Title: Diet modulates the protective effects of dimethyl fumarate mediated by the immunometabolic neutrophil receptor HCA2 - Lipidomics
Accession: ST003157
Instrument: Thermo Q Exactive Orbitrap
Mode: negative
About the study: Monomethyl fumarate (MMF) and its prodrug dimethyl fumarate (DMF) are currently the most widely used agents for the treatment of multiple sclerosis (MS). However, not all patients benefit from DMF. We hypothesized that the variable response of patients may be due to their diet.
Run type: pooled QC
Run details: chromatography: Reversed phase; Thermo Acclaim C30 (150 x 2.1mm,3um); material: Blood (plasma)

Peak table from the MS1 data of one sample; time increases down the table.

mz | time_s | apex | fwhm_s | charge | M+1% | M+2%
811.2975 | 138 | 9.9e4 | 9 | - | - | -
716.2619 | 138 | 7.9e4 | 8 | - | - | -
698.2898 | 138 | 7.9e4 | 11 | - | - | -
277.2170 | 138 | 7.6e4 | 11 | - | - | -
295.2274 | 138 | 7.4e4 | 15 | - | - | -
353.2002 | 141 | 4.7e5 | 15 | - | - | -
550.3147 | 141 | 1.0e5 | 8 | - | - | -
339.1995 | 141 | 8.6e4 | 15 | - | - | -
606.3025 | 144 | 4.5e5 | 10 | - | - | -
680.3177 | 145 | 8.1e5 | 10 | - | - | -
327.2323 | 145 | 6.8e5 | 12 | - | - | -
656.3567 | 148 | 3.3e5 | 10 | - | - | -
1180.6646 | 148 | 2.7e5 | 7 | - | - | -
626.3461 | 148 | 2.4e5 | 7 | - | - | -
455.3163 | 148 | 2.3e5 | 19 | - | - | -
582.3408 | 148 | 2.2e5 | 13 | - | - | -
450.2620 | 151 | 5.2e5 | 8 | - | - | -
887.3275 | 151 | 3.9e5 | 8 | - | - | -
578.3014 | 151 | 3.4e5 | 10 | - | - | -
602.3457 | 154 | 5.6e5 | 19 | - | - | -
2190.3021 | 160 | 7.7e5 | 10 | - | - | -
466.2932 | 161 | 4.9e5 | 7 | - | - | -
571.2877 | 167 | 6.7e5 | 12 | - | - | -
700.3051 | 167 | 5.1e5 | 10 | - | - | -
492.3086 | 169 | 4.7e5 | 12 | - | - | -
1127.6483 | 171 | 4.5e5 | 10 | - | - | -
341.9988 | 171 | 9.8e4 | 10 | - | - | -
329.2481 | 174 | 3.5e5 | 10 | - | - | -
1135.6921 | 174 | 3.4e5 | 10 | - | - | -
1245.6511 | 174 | 2.7e5 | 10 | - | - | -
305.2480 | 176 | 8.0e5 | 22 | 1 | 23 | -
597.3037 | 176 | 7.4e5 | 11 | - | - | -
1177.6645 | 176 | 5.2e5 | 12 | 1 | 68 | -
676.3042 | 176 | 5.1e5 | 14 | 1 | 46 | -
659.3370 | 176 | 1.9e5 | 10 | - | - | -
502.2932 | 182 | 4.7e5 | 14 | - | - | -
839.3285 | 185 | 3.4e5 | 22 | - | - | -
975.6362 | 190 | 4.2e5 | 26 | - | - | -
1136.7041 | 190 | 3.7e5 | 20 | - | - | -
512.3617 | 197 | 7.9e5 | 12 | - | - | -
